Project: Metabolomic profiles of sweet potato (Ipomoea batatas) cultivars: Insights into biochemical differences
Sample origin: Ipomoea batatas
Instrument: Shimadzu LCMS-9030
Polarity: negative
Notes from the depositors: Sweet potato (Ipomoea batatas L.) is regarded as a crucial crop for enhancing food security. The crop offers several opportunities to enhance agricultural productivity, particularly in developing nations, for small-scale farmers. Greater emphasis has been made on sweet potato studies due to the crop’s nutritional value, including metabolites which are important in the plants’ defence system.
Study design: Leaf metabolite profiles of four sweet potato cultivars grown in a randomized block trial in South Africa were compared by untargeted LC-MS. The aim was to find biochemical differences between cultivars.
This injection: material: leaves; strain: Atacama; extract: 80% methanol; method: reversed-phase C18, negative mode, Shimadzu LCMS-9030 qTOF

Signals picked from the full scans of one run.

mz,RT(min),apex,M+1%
661.482,9.06,2.1e3,-
461.328,9.13,1.1e3,-
712.500,9.20,1.5e3,-
457.333,9.21,1.5e3,-
670.455,9.22,1.1e3,-
669.451,9.24,2.5e3,-
737.498,9.33,2.7e3,36
609.394,9.34,1.3e3,51
619.423,9.34,2.0e3,-
387.291,9.37,1.6e3,-
356.326,9.41,2.0e3,-
423.310,9.41,1.1e3,-
961.613,9.44,2.8e3,-
691.436,9.45,2.3e3,-
962.615,9.46,1.9e3,-
692.439,9.48,1.2e3,-
705.452,9.48,1.1e3,-
747.503,9.51,1.6e3,-
842.475,9.52,2.9e3,-
746.499,9.53,3.5e3,-
753.470,9.53,1.4e3,-
710.524,9.54,1.8e3,-
843.477,9.54,1.5e3,54
748.499,9.54,1.6e3,-
979.566,9.56,1.4e3,-
607.423,9.57,1.8e3,49
413.307,9.57,1.2e3,-
597.394,9.58,1.4e3,-
535.387,9.60,1.7e3,-
549.386,9.61,1.2e3,-
457.373,9.64,1.4e3,-
688.500,9.71,1.5e3,-
766.526,9.75,1.4e3,-
776.555,9.77,1.4e3,-
687.495,9.83,3.9e3,-
653.374,9.83,1.8e3,45
479.315,9.86,1.9e3,40
695.467,9.87,2.7e3,-
696.471,9.93,1.3e3,-
918.564,10.03,2.0e3,-
622.442,10.04,1.9e3,-
833.620,10.05,1.8e3,-
823.592,10.05,1.5e3,-
621.438,10.05,4.3e3,-
612.413,10.05,1.6e3,-
611.410,10.06,3.8e3,-
798.547,10.06,1.1e3,-
822.588,10.07,3.0e3,-
613.408,10.07,1.8e3,-
824.589,10.07,1.5e3,-
919.567,10.07,1.3e3,-
832.617,10.07,3.8e3,-
797.544,10.08,2.2e3,-
786.612,10.09,1.8e3,-
311.202,10.09,3.1e3,-
982.742,10.15,1.3e3,-
998.572,10.16,1.4e3,54
703.356,10.16,1.6e3,-
983.752,10.17,1.4e3,-
981.799,10.17,1.4e3,-
982.803,10.18,1.2e3,-
981.777,10.20,1.6e3,-
586.332,10.22,1.2e3,-
585.330,10.24,2.2e3,-
446.377,10.29,1.6e3,-
814.467,10.33,1.2e3,-
795.524,10.35,1.4e3,-
812.464,10.36,3.8e3,-
809.539,10.36,1.9e3,-
795.461,10.36,1.2e3,55
830.474,10.36,4.1e3,62
761.553,10.37,2.8e3,-
808.536,10.37,3.3e3,-
775.534,10.37,2.6e3,53
839.501,10.37,2.4e3,59
794.521,10.37,2.2e3,-
816.503,10.37,1.9e3,-
878.504,10.37,1.1e3,-
842.496,10.37,1.8e3,41
828.538,10.37,1.2e3,-
843.499,10.38,1.1e3,-
814.643,10.38,2.4e3,53
946.595,10.38,1.6e3,-
827.535,10.38,3.4e3,-
832.480,10.39,1.2e3,-
813.467,10.39,1.9e3,-
861.653,10.40,2.8e3,-
851.624,10.40,2.0e3,-
852.620,10.40,1.8e3,-
862.655,10.41,1.1e3,-
947.598,10.41,1.2e3,-
850.620,10.42,3.3e3,-
811.518,10.42,2.7e3,-
712.399,10.45,1.6e3,-
758.744,10.46,1.3e3,-
712.379,10.47,1.3e3,-
817.510,10.52,1.8e3,65
112.985,10.59,2.2e3,-
809.499,10.61,2.4e3,-
655.390,10.80,1.6e3,-
855.505,10.83,1.1e3,-
987.629,10.86,1.8e3,-
988.631,10.89,1.2e3,-
383.354,10.93,1.9e3,-
671.467,10.93,1.1e3,-
760.559,10.93,1.3e3,-
774.532,10.96,1.2e3,50
784.560,10.96,2.2e3,68
820.532,11.02,2.1e3,-
819.528,11.03,3.5e3,-
834.524,11.03,1.8e3,48
984.600,11.06,3.5e3,37
833.520,11.06,3.3e3,-
738.510,11.07,1.7e3,-
974.572,11.07,1.1e3,-
973.568,11.09,1.6e3,-
742.549,11.11,1.5e3,-
134.894,11.20,3.2e3,-
136.892,11.21,1.4e3,-
174.956,11.37,2.3e3,-
510.963,11.38,1.2e3,-
172.831,11.41,1.2e3,-
243.987,11.41,1.8e3,-
170.833,11.42,1.3e3,-
219.845,11.46,1.1e3,-
160.842,11.50,2.8e3,-
162.839,11.50,2.6e3,-
126.881,11.51,1.1e3,-
207.837,11.52,1.8e3,-
205.840,11.54,1.7e3,-
201.889,11.56,1.1e3,-
170.871,11.57,1.8e3,-
320.886,11.57,1.7e3,-
225.897,11.57,1.5e3,-
215.869,11.58,2.2e3,-
172.868,11.58,1.4e3,-
326.904,11.59,1.2e3,-
221.947,11.59,3.0e3,-
217.865,11.59,1.4e3,-
211.918,11.59,1.5e3,-
125.873,11.59,1.1e3,-
258.916,11.61,2.5e3,-
424.819,11.63,1.2e3,-
316.802,11.64,2.0e3,-
134.865,11.64,2.1e3,-
318.799,11.65,1.3e3,-
342.821,11.65,2.2e3,-
410.805,11.65,1.7e3,-
498.785,11.66,3.1e3,-
136.909,11.66,1.4e3,-
328.829,11.67,2.0e3,-
102.948,11.67,1.4e3,-
472.834,11.67,1.5e3,-
408.790,11.67,1.1e3,-
335.862,11.68,1.8e3,-
337.862,11.68,1.4e3,-
334.864,11.68,1.6e3,-
484.802,11.68,1.9e3,-
476.777,11.68,1.4e3,-
180.899,11.69,3.1e3,-
312.852,11.69,1.4e3,-
298.835,11.70,2.3e3,-
182.897,11.70,1.1e3,-
340.836,11.70,2.1e3,-
404.847,11.70,1.7e3,-
470.826,11.70,1.3e3,-
132.868,11.70,2.1e3,-
492.772,11.70,1.4e3,-
482.791,11.70,1.3e3,-
406.858,11.70,1.2e3,-
191.931,11.70,1.1e3,-
322.880,11.71,2.4e3,-
352.854,11.71,2.0e3,-
554.720,11.71,1.9e3,-
310.863,11.71,1.3e3,-
264.875,11.71,1.2e3,-
453.787,11.73,2.1e3,-
338.866,11.73,2.6e3,-
414.755,11.73,1.3e3,-
178.978,11.73,1.2e3,-
306.868,11.73,1.1e3,-
424.784,11.73,2.1e3,22
521.775,11.73,1.3e3,-
188.933,11.73,1.2e3,-
376.851,11.74,1.3e3,-
262.859,11.75,1.5e3,-
482.791,11.75,1.1e3,-
386.842,11.75,2.4e3,-
136.863,11.79,1.0e3,-
307.856,11.80,4.5e3,-
410.807,11.80,1.3e3,-
231.932,11.81,1.1e3,-
309.863,11.82,1.3e3,-
196.888,11.84,2.2e3,-
375.844,11.86,1.4e3,-
219.051,12.01,1.1e3,-
196.888,12.03,1.1e3,-
